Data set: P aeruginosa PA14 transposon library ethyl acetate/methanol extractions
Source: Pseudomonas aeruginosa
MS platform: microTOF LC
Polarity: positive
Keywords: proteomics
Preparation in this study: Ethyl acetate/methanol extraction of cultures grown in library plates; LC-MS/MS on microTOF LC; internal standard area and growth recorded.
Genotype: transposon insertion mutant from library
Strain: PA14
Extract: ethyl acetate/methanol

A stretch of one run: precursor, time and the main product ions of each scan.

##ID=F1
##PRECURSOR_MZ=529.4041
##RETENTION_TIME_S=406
m/z 88.047 | RelativeIntensity 86; m/z 181.029 | RelativeIntensity 61; m/z 260.164 | RelativeIntensity 73; m/z 288.209 | RelativeIntensity 83; m/z 313.206 | RelativeIntensity 76; m/z 333.196 | RelativeIntensity 92; m/z 498.361 | RelativeIntensity 73; m/z 526.407 | RelativeIntensity 67
m/z 529.408 | RelativeIntensity 1000
END

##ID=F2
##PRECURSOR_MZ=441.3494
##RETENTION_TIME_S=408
m/z 109.103 | RelativeIntensity 92; m/z 149.127 | RelativeIntensity 99; m/z 175.067 | RelativeIntensity 71; m/z 228.102 | RelativeIntensity 68; m/z 296.964 | RelativeIntensity 65; m/z 302.293 | RelativeIntensity 71; m/z 306.118 | RelativeIntensity 82; m/z 341.336 | RelativeIntensity 71
m/z 371.167 | RelativeIntensity 105; m/z 404.205 | RelativeIntensity 82; m/z 419.298 | RelativeIntensity 95; m/z 439.302 | RelativeIntensity 85; m/z 439.399 | RelativeIntensity 95; m/z 441.352 | RelativeIntensity 1000
END

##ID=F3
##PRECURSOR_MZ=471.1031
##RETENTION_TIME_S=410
m/z 116.053 | RelativeIntensity 529; m/z 128.144 | RelativeIntensity 98; m/z 172.116 | RelativeIntensity 1000; m/z 173.116 | RelativeIntensity 167; m/z 175.109 | RelativeIntensity 98; m/z 191.052 | RelativeIntensity 217; m/z 204.087 | RelativeIntensity 134; m/z 252.035 | RelativeIntensity 98
m/z 281.165 | RelativeIntensity 91; m/z 298.020 | RelativeIntensity 127; m/z 329.164 | RelativeIntensity 87; m/z 439.346 | RelativeIntensity 120; m/z 454.329 | RelativeIntensity 94; m/z 471.110 | RelativeIntensity 254
END

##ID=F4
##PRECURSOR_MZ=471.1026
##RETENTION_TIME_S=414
m/z 102.973 | RelativeIntensity 83; m/z 116.058 | RelativeIntensity 190; m/z 172.115 | RelativeIntensity 1000; m/z 173.119 | RelativeIntensity 86; m/z 175.059 | RelativeIntensity 64; m/z 179.207 | RelativeIntensity 86; m/z 260.246 | RelativeIntensity 57; m/z 276.164 | RelativeIntensity 69
m/z 286.031 | RelativeIntensity 107; m/z 427.311 | RelativeIntensity 112; m/z 436.372 | RelativeIntensity 59; m/z 454.315 | RelativeIntensity 88; m/z 468.358 | RelativeIntensity 76; m/z 469.350 | RelativeIntensity 83
END

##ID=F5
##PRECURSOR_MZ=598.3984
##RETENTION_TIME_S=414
m/z 146.022 | RelativeIntensity 89; m/z 177.114 | RelativeIntensity 124; m/z 184.208 | RelativeIntensity 106; m/z 242.156 | RelativeIntensity 89; m/z 270.180 | RelativeIntensity 96; m/z 282.267 | RelativeIntensity 96; m/z 284.176 | RelativeIntensity 113; m/z 286.181 | RelativeIntensity 160
m/z 314.211 | RelativeIntensity 206; m/z 478.263 | RelativeIntensity 106; m/z 505.817 | RelativeIntensity 117; m/z 579.360 | RelativeIntensity 96; m/z 596.590 | RelativeIntensity 113; m/z 598.394 | RelativeIntensity 1000
END

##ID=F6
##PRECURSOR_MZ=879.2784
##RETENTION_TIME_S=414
m/z 116.055 | RelativeIntensity 138; m/z 172.114 | RelativeIntensity 348; m/z 173.120 | RelativeIntensity 28; m/z 286.032 | RelativeIntensity 77; m/z 288.024 | RelativeIntensity 25; m/z 444.357 | RelativeIntensity 25; m/z 471.104 | RelativeIntensity 1000; m/z 471.272 | RelativeIntensity 24
m/z 472.103 | RelativeIntensity 223; m/z 473.100 | RelativeIntensity 417; m/z 473.410 | RelativeIntensity 23; m/z 474.100 | RelativeIntensity 60; m/z 475.092 | RelativeIntensity 24; m/z 701.492 | RelativeIntensity 25
END

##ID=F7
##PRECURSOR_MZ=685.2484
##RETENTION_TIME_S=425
m/z 286.167 | RelativeIntensity 123; m/z 288.187 | RelativeIntensity 126; m/z 317.041 | RelativeIntensity 241; m/z 318.030 | RelativeIntensity 102; m/z 333.066 | RelativeIntensity 134; m/z 349.045 | RelativeIntensity 115; m/z 351.075 | RelativeIntensity 403; m/z 353.084 | RelativeIntensity 102
m/z 417.111 | RelativeIntensity 105; m/z 429.316 | RelativeIntensity 99; m/z 435.098 | RelativeIntensity 157; m/z 643.294 | RelativeIntensity 519; m/z 644.297 | RelativeIntensity 270; m/z 685.248 | RelativeIntensity 1000
END

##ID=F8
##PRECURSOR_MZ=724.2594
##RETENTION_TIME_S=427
m/z 241.194 | RelativeIntensity 122; m/z 260.169 | RelativeIntensity 168; m/z 362.049 | RelativeIntensity 148; m/z 415.092 | RelativeIntensity 168; m/z 433.101 | RelativeIntensity 125; m/z 579.523 | RelativeIntensity 113; m/z 667.232 | RelativeIntensity 130; m/z 669.197 | RelativeIntensity 107
m/z 681.807 | RelativeIntensity 130; m/z 683.225 | RelativeIntensity 1000; m/z 684.238 | RelativeIntensity 362; m/z 685.233 | RelativeIntensity 420; m/z 686.220 | RelativeIntensity 214; m/z 721.353 | RelativeIntensity 110
END

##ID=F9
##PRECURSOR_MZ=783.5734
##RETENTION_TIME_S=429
m/z 301.141 | RelativeIntensity 95; m/z 391.286 | RelativeIntensity 21; m/z 393.296 | RelativeIntensity 1000; m/z 394.299 | RelativeIntensity 263; m/z 395.301 | RelativeIntensity 43; m/z 413.266 | RelativeIntensity 562; m/z 414.269 | RelativeIntensity 128; m/z 780.553 | RelativeIntensity 24
END

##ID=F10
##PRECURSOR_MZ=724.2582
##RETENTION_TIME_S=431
m/z 241.194 | RelativeIntensity 44; m/z 279.117 | RelativeIntensity 42; m/z 359.039 | RelativeIntensity 79; m/z 399.074 | RelativeIntensity 73; m/z 415.103 | RelativeIntensity 33; m/z 417.099 | RelativeIntensity 37; m/z 611.141 | RelativeIntensity 40; m/z 667.198 | RelativeIntensity 122
m/z 668.207 | RelativeIntensity 64; m/z 669.206 | RelativeIntensity 66; m/z 683.231 | RelativeIntensity 1000; m/z 684.234 | RelativeIntensity 194; m/z 685.227 | RelativeIntensity 382; m/z 686.230 | RelativeIntensity 60
END

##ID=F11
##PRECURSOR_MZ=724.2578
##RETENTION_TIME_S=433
m/z 260.165 | RelativeIntensity 67; m/z 286.181 | RelativeIntensity 51; m/z 333.028 | RelativeIntensity 64; m/z 359.054 | RelativeIntensity 55; m/z 403.114 | RelativeIntensity 58; m/z 415.113 | RelativeIntensity 61; m/z 629.168 | RelativeIntensity 55; m/z 667.195 | RelativeIntensity 130
m/z 668.201 | RelativeIntensity 87; m/z 669.199 | RelativeIntensity 53; m/z 683.234 | RelativeIntensity 1000; m/z 684.231 | RelativeIntensity 385; m/z 685.229 | RelativeIntensity 400; m/z 686.226 | RelativeIntensity 84
END

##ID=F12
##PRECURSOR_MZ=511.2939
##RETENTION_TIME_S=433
m/z 121.100 | RelativeIntensity 86; m/z 128.143 | RelativeIntensity 86; m/z 172.114 | RelativeIntensity 79; m/z 175.058 | RelativeIntensity 76; m/z 193.075 | RelativeIntensity 71; m/z 258.142 | RelativeIntensity 121; m/z 259.167 | RelativeIntensity 76; m/z 276.185 | RelativeIntensity 67
m/z 303.224 | RelativeIntensity 71; m/z 357.262 | RelativeIntensity 67; m/z 377.257 | RelativeIntensity 64; m/z 425.336 | RelativeIntensity 71; m/z 509.388 | RelativeIntensity 160; m/z 511.296 | RelativeIntensity 1000
END

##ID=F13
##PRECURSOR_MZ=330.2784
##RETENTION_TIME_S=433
m/z 172.039 | RelativeIntensity 52; m/z 175.069 | RelativeIntensity 60; m/z 183.076 | RelativeIntensity 47; m/z 219.170 | RelativeIntensity 49; m/z 233.164 | RelativeIntensity 51; m/z 240.245 | RelativeIntensity 46; m/z 245.190 | RelativeIntensity 60; m/z 274.218 | RelativeIntensity 57
m/z 300.229 | RelativeIntensity 46; m/z 312.213 | RelativeIntensity 35; m/z 314.242 | RelativeIntensity 100; m/z 315.259 | RelativeIntensity 141; m/z 328.239 | RelativeIntensity 41; m/z 330.281 | RelativeIntensity 1000
END

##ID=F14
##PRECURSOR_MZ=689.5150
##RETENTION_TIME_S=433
m/z 85.100 | RelativeIntensity 70; m/z 197.063 | RelativeIntensity 100; m/z 200.117 | RelativeIntensity 89; m/z 239.238 | RelativeIntensity 103; m/z 260.166 | RelativeIntensity 146; m/z 261.162 | RelativeIntensity 95; m/z 270.180 | RelativeIntensity 87; m/z 279.116 | RelativeIntensity 73
m/z 286.183 | RelativeIntensity 198; m/z 288.198 | RelativeIntensity 225; m/z 407.170 | RelativeIntensity 92; m/z 492.501 | RelativeIntensity 89; m/z 645.309 | RelativeIntensity 149; m/z 689.520 | RelativeIntensity 1000
END

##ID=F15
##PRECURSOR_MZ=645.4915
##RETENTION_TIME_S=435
m/z 119.081 | RelativeIntensity 75; m/z 259.156 | RelativeIntensity 70; m/z 260.170 | RelativeIntensity 115; m/z 261.156 | RelativeIntensity 68; m/z 286.180 | RelativeIntensity 63; m/z 304.187 | RelativeIntensity 75; m/z 378.210 | RelativeIntensity 63; m/z 413.262 | RelativeIntensity 88
m/z 558.393 | RelativeIntensity 65; m/z 601.364 | RelativeIntensity 80; m/z 628.502 | RelativeIntensity 65; m/z 643.282 | RelativeIntensity 273; m/z 643.480 | RelativeIntensity 65; m/z 645.489 | RelativeIntensity 1000
END

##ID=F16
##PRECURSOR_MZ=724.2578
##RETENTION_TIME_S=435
m/z 273.122 | RelativeIntensity 224; m/z 319.133 | RelativeIntensity 104; m/z 359.036 | RelativeIntensity 82; m/z 385.243 | RelativeIntensity 253; m/z 416.118 | RelativeIntensity 90; m/z 627.172 | RelativeIntensity 147; m/z 667.212 | RelativeIntensity 96; m/z 669.200 | RelativeIntensity 106
m/z 683.226 | RelativeIntensity 1000; m/z 683.406 | RelativeIntensity 78; m/z 684.240 | RelativeIntensity 151; m/z 685.231 | RelativeIntensity 514; m/z 686.217 | RelativeIntensity 182; m/z 687.213 | RelativeIntensity 78
END

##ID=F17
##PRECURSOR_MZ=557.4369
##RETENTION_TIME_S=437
m/z 153.097 | RelativeIntensity 28; m/z 161.072 | RelativeIntensity 32; m/z 205.144 | RelativeIntensity 48; m/z 272.162 | RelativeIntensity 74; m/z 282.760 | RelativeIntensity 26; m/z 288.193 | RelativeIntensity 182; m/z 289.201 | RelativeIntensity 59; m/z 300.165 | RelativeIntensity 26
m/z 302.185 | RelativeIntensity 49; m/z 303.192 | RelativeIntensity 50; m/z 386.162 | RelativeIntensity 31; m/z 554.576 | RelativeIntensity 31; m/z 555.414 | RelativeIntensity 27; m/z 557.438 | RelativeIntensity 1000
END

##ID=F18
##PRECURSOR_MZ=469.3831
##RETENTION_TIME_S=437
m/z 116.052 | RelativeIntensity 33; m/z 117.052 | RelativeIntensity 14; m/z 172.115 | RelativeIntensity 156; m/z 214.161 | RelativeIntensity 15; m/z 219.173 | RelativeIntensity 15; m/z 286.033 | RelativeIntensity 16; m/z 315.206 | RelativeIntensity 19; m/z 368.354 | RelativeIntensity 20
m/z 410.832 | RelativeIntensity 20; m/z 425.350 | RelativeIntensity 19; m/z 443.390 | RelativeIntensity 15; m/z 444.182 | RelativeIntensity 19; m/z 466.425 | RelativeIntensity 18; m/z 469.384 | RelativeIntensity 1000
END

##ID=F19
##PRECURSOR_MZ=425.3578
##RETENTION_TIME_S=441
m/z 170.143 | RelativeIntensity 54; m/z 314.175 | RelativeIntensity 43; m/z 320.137 | RelativeIntensity 37; m/z 329.314 | RelativeIntensity 36; m/z 330.924 | RelativeIntensity 39; m/z 361.214 | RelativeIntensity 31; m/z 391.276 | RelativeIntensity 39; m/z 393.293 | RelativeIntensity 33
m/z 407.299 | RelativeIntensity 114; m/z 408.293 | RelativeIntensity 84; m/z 422.319 | RelativeIntensity 49; m/z 422.437 | RelativeIntensity 49; m/z 423.326 | RelativeIntensity 665; m/z 425.357 | RelativeIntensity 1000
END

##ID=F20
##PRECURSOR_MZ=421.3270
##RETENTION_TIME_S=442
m/z 132.062 | RelativeIntensity 228; m/z 146.987 | RelativeIntensity 263; m/z 149.023 | RelativeIntensity 1000; m/z 203.041 | RelativeIntensity 211; m/z 298.152 | RelativeIntensity 167; m/z 322.170 | RelativeIntensity 228; m/z 351.247 | RelativeIntensity 140; m/z 362.390 | RelativeIntensity 184
m/z 393.266 | RelativeIntensity 237; m/z 394.359 | RelativeIntensity 167; m/z 407.287 | RelativeIntensity 781; m/z 408.239 | RelativeIntensity 219; m/z 418.307 | RelativeIntensity 246; m/z 419.340 | RelativeIntensity 386
END

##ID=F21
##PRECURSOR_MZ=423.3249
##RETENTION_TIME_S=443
m/z 109.076 | RelativeIntensity 28; m/z 146.979 | RelativeIntensity 25; m/z 295.188 | RelativeIntensity 24; m/z 321.150 | RelativeIntensity 27; m/z 366.252 | RelativeIntensity 22; m/z 380.261 | RelativeIntensity 24; m/z 391.270 | RelativeIntensity 44; m/z 397.760 | RelativeIntensity 25
m/z 407.297 | RelativeIntensity 84; m/z 408.288 | RelativeIntensity 50; m/z 420.340 | RelativeIntensity 22; m/z 421.244 | RelativeIntensity 22; m/z 421.328 | RelativeIntensity 44; m/z 423.325 | RelativeIntensity 1000
END

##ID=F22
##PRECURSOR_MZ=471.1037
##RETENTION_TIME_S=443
m/z 116.053 | RelativeIntensity 393; m/z 117.059 | RelativeIntensity 103; m/z 172.115 | RelativeIntensity 958; m/z 173.123 | RelativeIntensity 162; m/z 174.116 | RelativeIntensity 169; m/z 210.058 | RelativeIntensity 110; m/z 216.106 | RelativeIntensity 107; m/z 259.148 | RelativeIntensity 103
m/z 286.042 | RelativeIntensity 138; m/z 287.032 | RelativeIntensity 121; m/z 302.350 | RelativeIntensity 121; m/z 360.319 | RelativeIntensity 117; m/z 370.260 | RelativeIntensity 128; m/z 469.386 | RelativeIntensity 1000
END

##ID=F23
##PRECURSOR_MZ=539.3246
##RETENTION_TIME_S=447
m/z 97.103 | RelativeIntensity 35; m/z 235.048 | RelativeIntensity 34; m/z 251.196 | RelativeIntensity 47; m/z 258.155 | RelativeIntensity 53; m/z 381.265 | RelativeIntensity 32; m/z 441.223 | RelativeIntensity 257; m/z 467.357 | RelativeIntensity 42; m/z 497.279 | RelativeIntensity 1000
m/z 498.281 | RelativeIntensity 306; m/z 499.282 | RelativeIntensity 60; m/z 515.289 | RelativeIntensity 53; m/z 537.270 | RelativeIntensity 42; m/z 537.398 | RelativeIntensity 116; m/z 539.330 | RelativeIntensity 57
END

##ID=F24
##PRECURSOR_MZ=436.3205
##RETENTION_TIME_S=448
m/z 149.027 | RelativeIntensity 62; m/z 172.103 | RelativeIntensity 72; m/z 214.255 | RelativeIntensity 81; m/z 225.157 | RelativeIntensity 69; m/z 380.256 | RelativeIntensity 76; m/z 381.294 | RelativeIntensity 55; m/z 404.219 | RelativeIntensity 60; m/z 407.268 | RelativeIntensity 64
m/z 415.341 | RelativeIntensity 55; m/z 420.279 | RelativeIntensity 74; m/z 423.290 | RelativeIntensity 103; m/z 433.356 | RelativeIntensity 100; m/z 434.369 | RelativeIntensity 55; m/z 436.322 | RelativeIntensity 1000
END

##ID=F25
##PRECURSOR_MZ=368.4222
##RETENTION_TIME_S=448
m/z 159.089 | RelativeIntensity 83; m/z 175.152 | RelativeIntensity 124; m/z 187.048 | RelativeIntensity 52; m/z 200.163 | RelativeIntensity 83; m/z 225.042 | RelativeIntensity 61; m/z 257.223 | RelativeIntensity 58; m/z 266.287 | RelativeIntensity 64; m/z 284.294 | RelativeIntensity 423
m/z 285.296 | RelativeIntensity 80; m/z 302.305 | RelativeIntensity 58; m/z 354.379 | RelativeIntensity 97; m/z 366.382 | RelativeIntensity 88; m/z 368.422 | RelativeIntensity 1000
END

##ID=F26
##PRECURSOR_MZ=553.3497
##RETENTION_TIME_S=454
m/z 177.165 | RelativeIntensity 107; m/z 179.173 | RelativeIntensity 125; m/z 221.100 | RelativeIntensity 118; m/z 228.999 | RelativeIntensity 89; m/z 260.154 | RelativeIntensity 93; m/z 286.176 | RelativeIntensity 207; m/z 298.363 | RelativeIntensity 118; m/z 329.315 | RelativeIntensity 114
m/z 441.214 | RelativeIntensity 289; m/z 497.273 | RelativeIntensity 575; m/z 498.283 | RelativeIntensity 243; m/z 550.628 | RelativeIntensity 1000; m/z 551.361 | RelativeIntensity 132; m/z 551.631 | RelativeIntensity 789
END

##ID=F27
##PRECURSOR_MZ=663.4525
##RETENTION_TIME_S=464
m/z 251.053 | RelativeIntensity 68; m/z 307.114 | RelativeIntensity 43; m/z 327.079 | RelativeIntensity 103; m/z 383.136 | RelativeIntensity 325; m/z 384.150 | RelativeIntensity 69; m/z 439.203 | RelativeIntensity 483; m/z 440.206 | RelativeIntensity 108; m/z 495.267 | RelativeIntensity 1000
m/z 496.266 | RelativeIntensity 319; m/z 551.325 | RelativeIntensity 902; m/z 552.331 | RelativeIntensity 274; m/z 553.343 | RelativeIntensity 85; m/z 607.393 | RelativeIntensity 296; m/z 608.397 | RelativeIntensity 83
END

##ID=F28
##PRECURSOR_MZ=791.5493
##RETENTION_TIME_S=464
m/z 124.100 | RelativeIntensity 102; m/z 129.102 | RelativeIntensity 1000; m/z 130.107 | RelativeIntensity 280; m/z 130.160 | RelativeIntensity 693; m/z 131.165 | RelativeIntensity 65; m/z 194.843 | RelativeIntensity 72; m/z 384.137 | RelativeIntensity 75; m/z 496.284 | RelativeIntensity 123
m/z 552.314 | RelativeIntensity 78
END

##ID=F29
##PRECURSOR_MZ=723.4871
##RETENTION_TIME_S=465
m/z 383.151 | RelativeIntensity 44; m/z 439.210 | RelativeIntensity 98; m/z 495.268 | RelativeIntensity 166; m/z 496.272 | RelativeIntensity 37; m/z 527.361 | RelativeIntensity 23; m/z 551.333 | RelativeIntensity 61; m/z 552.335 | RelativeIntensity 38; m/z 607.389 | RelativeIntensity 156
m/z 608.391 | RelativeIntensity 107; m/z 663.454 | RelativeIntensity 74; m/z 664.455 | RelativeIntensity 70; m/z 685.438 | RelativeIntensity 1000; m/z 686.440 | RelativeIntensity 199; m/z 687.445 | RelativeIntensity 27
END

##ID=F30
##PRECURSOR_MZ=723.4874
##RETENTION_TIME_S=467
m/z 327.076 | RelativeIntensity 25; m/z 383.147 | RelativeIntensity 24; m/z 439.202 | RelativeIntensity 55; m/z 441.205 | RelativeIntensity 25; m/z 495.269 | RelativeIntensity 230; m/z 496.275 | RelativeIntensity 28; m/z 551.333 | RelativeIntensity 108; m/z 552.332 | RelativeIntensity 30
m/z 553.368 | RelativeIntensity 24; m/z 607.390 | RelativeIntensity 141; m/z 608.392 | RelativeIntensity 87; m/z 663.464 | RelativeIntensity 50; m/z 685.439 | RelativeIntensity 1000; m/z 686.437 | RelativeIntensity 173
END

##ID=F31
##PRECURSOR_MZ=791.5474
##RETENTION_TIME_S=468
m/z 122.099 | RelativeIntensity 53; m/z 124.088 | RelativeIntensity 83; m/z 125.096 | RelativeIntensity 60; m/z 129.104 | RelativeIntensity 1000; m/z 130.160 | RelativeIntensity 569; m/z 131.163 | RelativeIntensity 219; m/z 496.309 | RelativeIntensity 43; m/z 497.303 | RelativeIntensity 60
m/z 552.360 | RelativeIntensity 36; m/z 608.377 | RelativeIntensity 45; m/z 663.483 | RelativeIntensity 36; m/z 685.448 | RelativeIntensity 32; m/z 686.434 | RelativeIntensity 36
END

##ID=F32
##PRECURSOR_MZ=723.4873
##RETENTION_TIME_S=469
m/z 327.087 | RelativeIntensity 25; m/z 439.198 | RelativeIntensity 87; m/z 495.265 | RelativeIntensity 117; m/z 551.339 | RelativeIntensity 76; m/z 552.342 | RelativeIntensity 45; m/z 607.388 | RelativeIntensity 67; m/z 608.399 | RelativeIntensity 47; m/z 663.452 | RelativeIntensity 33
m/z 685.438 | RelativeIntensity 1000; m/z 686.445 | RelativeIntensity 153; m/z 703.457 | RelativeIntensity 27
END

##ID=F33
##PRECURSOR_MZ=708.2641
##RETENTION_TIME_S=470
m/z 315.048 | RelativeIntensity 78; m/z 333.066 | RelativeIntensity 172; m/z 399.073 | RelativeIntensity 83; m/z 415.106 | RelativeIntensity 84; m/z 433.112 | RelativeIntensity 148; m/z 495.277 | RelativeIntensity 99; m/z 551.321 | RelativeIntensity 203; m/z 607.386 | RelativeIntensity 120
m/z 635.186 | RelativeIntensity 77; m/z 667.240 | RelativeIntensity 1000; m/z 667.738 | RelativeIntensity 129; m/z 668.235 | RelativeIntensity 222; m/z 669.233 | RelativeIntensity 526; m/z 670.238 | RelativeIntensity 92
END

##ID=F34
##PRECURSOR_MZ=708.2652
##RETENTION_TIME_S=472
m/z 279.110 | RelativeIntensity 66; m/z 299.024 | RelativeIntensity 123; m/z 317.038 | RelativeIntensity 92; m/z 319.037 | RelativeIntensity 63; m/z 333.043 | RelativeIntensity 66; m/z 383.082 | RelativeIntensity 73; m/z 433.119 | RelativeIntensity 103; m/z 607.385 | RelativeIntensity 88
m/z 651.205 | RelativeIntensity 147; m/z 667.234 | RelativeIntensity 1000; m/z 668.245 | RelativeIntensity 255; m/z 669.231 | RelativeIntensity 368; m/z 670.231 | RelativeIntensity 77; m/z 685.254 | RelativeIntensity 89
END

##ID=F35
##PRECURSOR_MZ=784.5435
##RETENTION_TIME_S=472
m/z 122.098 | RelativeIntensity 1000; m/z 123.099 | RelativeIntensity 163; m/z 124.090 | RelativeIntensity 120; m/z 244.183 | RelativeIntensity 20; m/z 255.242 | RelativeIntensity 23; m/z 330.240 | RelativeIntensity 33; m/z 388.382 | RelativeIntensity 39; m/z 495.261 | RelativeIntensity 47
m/z 549.305 | RelativeIntensity 20; m/z 551.330 | RelativeIntensity 38; m/z 607.385 | RelativeIntensity 49; m/z 629.480 | RelativeIntensity 24; m/z 663.453 | RelativeIntensity 21; m/z 664.448 | RelativeIntensity 23
END

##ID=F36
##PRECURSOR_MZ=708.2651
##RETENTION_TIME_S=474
m/z 317.037 | RelativeIntensity 125; m/z 333.038 | RelativeIntensity 56; m/z 383.080 | RelativeIntensity 111; m/z 433.123 | RelativeIntensity 62; m/z 495.267 | RelativeIntensity 108; m/z 607.382 | RelativeIntensity 61; m/z 636.182 | RelativeIntensity 61; m/z 651.210 | RelativeIntensity 139
m/z 653.199 | RelativeIntensity 92; m/z 667.240 | RelativeIntensity 1000; m/z 668.237 | RelativeIntensity 308; m/z 669.226 | RelativeIntensity 339; m/z 670.220 | RelativeIntensity 207; m/z 671.239 | RelativeIntensity 67
END

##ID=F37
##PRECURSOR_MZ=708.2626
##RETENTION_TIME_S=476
m/z 158.960 | RelativeIntensity 83; m/z 315.058 | RelativeIntensity 112; m/z 383.096 | RelativeIntensity 213; m/z 433.105 | RelativeIntensity 128; m/z 439.194 | RelativeIntensity 81; m/z 495.264 | RelativeIntensity 240; m/z 551.325 | RelativeIntensity 231; m/z 594.479 | RelativeIntensity 85
m/z 609.461 | RelativeIntensity 81; m/z 651.206 | RelativeIntensity 148; m/z 653.229 | RelativeIntensity 83; m/z 667.239 | RelativeIntensity 1000; m/z 668.249 | RelativeIntensity 224; m/z 669.235 | RelativeIntensity 648
END

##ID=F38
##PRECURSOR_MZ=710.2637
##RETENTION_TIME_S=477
m/z 223.048 | RelativeIntensity 85; m/z 317.042 | RelativeIntensity 91; m/z 333.064 | RelativeIntensity 80; m/z 495.275 | RelativeIntensity 83; m/z 551.330 | RelativeIntensity 118; m/z 607.393 | RelativeIntensity 88; m/z 651.203 | RelativeIntensity 124; m/z 653.217 | RelativeIntensity 89
m/z 667.243 | RelativeIntensity 1000; m/z 668.245 | RelativeIntensity 230; m/z 669.232 | RelativeIntensity 360; m/z 670.249 | RelativeIntensity 160; m/z 685.265 | RelativeIntensity 101; m/z 687.230 | RelativeIntensity 110
END

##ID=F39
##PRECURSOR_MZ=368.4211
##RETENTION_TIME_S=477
m/z 158.085 | RelativeIntensity 109; m/z 172.103 | RelativeIntensity 70; m/z 247.101 | RelativeIntensity 76; m/z 368.425 | RelativeIntensity 1000
END

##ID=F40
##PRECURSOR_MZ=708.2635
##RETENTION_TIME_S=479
m/z 199.056 | RelativeIntensity 147; m/z 260.166 | RelativeIntensity 291; m/z 299.027 | RelativeIntensity 257; m/z 383.091 | RelativeIntensity 143; m/z 401.112 | RelativeIntensity 158; m/z 551.333 | RelativeIntensity 294; m/z 607.418 | RelativeIntensity 241; m/z 651.200 | RelativeIntensity 155
m/z 664.452 | RelativeIntensity 151; m/z 667.239 | RelativeIntensity 1000; m/z 667.825 | RelativeIntensity 166; m/z 668.254 | RelativeIntensity 347; m/z 669.244 | RelativeIntensity 309; m/z 670.231 | RelativeIntensity 430
END

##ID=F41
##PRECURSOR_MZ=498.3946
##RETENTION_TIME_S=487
m/z 158.975 | RelativeIntensity 37; m/z 159.055 | RelativeIntensity 29; m/z 162.055 | RelativeIntensity 43; m/z 163.059 | RelativeIntensity 32; m/z 172.110 | RelativeIntensity 63; m/z 173.115 | RelativeIntensity 37; m/z 191.139 | RelativeIntensity 43; m/z 226.947 | RelativeIntensity 34
m/z 260.162 | RelativeIntensity 1000; m/z 261.166 | RelativeIntensity 222; m/z 262.172 | RelativeIntensity 37; m/z 288.194 | RelativeIntensity 108; m/z 352.111 | RelativeIntensity 34; m/z 495.380 | RelativeIntensity 66
END

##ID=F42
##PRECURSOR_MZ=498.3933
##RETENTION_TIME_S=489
m/z 156.135 | RelativeIntensity 91; m/z 160.070 | RelativeIntensity 108; m/z 162.060 | RelativeIntensity 71; m/z 164.062 | RelativeIntensity 74; m/z 260.164 | RelativeIntensity 1000; m/z 261.170 | RelativeIntensity 226; m/z 265.288 | RelativeIntensity 67; m/z 286.189 | RelativeIntensity 81
m/z 357.299 | RelativeIntensity 84; m/z 478.443 | RelativeIntensity 84; m/z 483.420 | RelativeIntensity 77; m/z 495.405 | RelativeIntensity 118; m/z 496.433 | RelativeIntensity 145; m/z 496.811 | RelativeIntensity 101
END

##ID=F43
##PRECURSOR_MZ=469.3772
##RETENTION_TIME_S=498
m/z 109.102 | RelativeIntensity 73; m/z 116.054 | RelativeIntensity 119; m/z 135.112 | RelativeIntensity 76; m/z 172.113 | RelativeIntensity 1000; m/z 174.107 | RelativeIntensity 99; m/z 186.089 | RelativeIntensity 79; m/z 260.184 | RelativeIntensity 96; m/z 286.033 | RelativeIntensity 109
m/z 287.180 | RelativeIntensity 109; m/z 368.371 | RelativeIntensity 83; m/z 448.409 | RelativeIntensity 66; m/z 466.445 | RelativeIntensity 73; m/z 467.354 | RelativeIntensity 70; m/z 469.375 | RelativeIntensity 149
END

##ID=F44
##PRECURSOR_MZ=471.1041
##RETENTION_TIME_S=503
m/z 106.069 | RelativeIntensity 73; m/z 116.055 | RelativeIntensity 320; m/z 122.091 | RelativeIntensity 99; m/z 172.115 | RelativeIntensity 1000; m/z 219.181 | RelativeIntensity 86; m/z 221.148 | RelativeIntensity 73; m/z 245.181 | RelativeIntensity 77; m/z 261.163 | RelativeIntensity 102
m/z 286.043 | RelativeIntensity 99; m/z 312.306 | RelativeIntensity 93; m/z 368.361 | RelativeIntensity 112; m/z 393.349 | RelativeIntensity 73; m/z 468.464 | RelativeIntensity 77; m/z 469.365 | RelativeIntensity 131
END
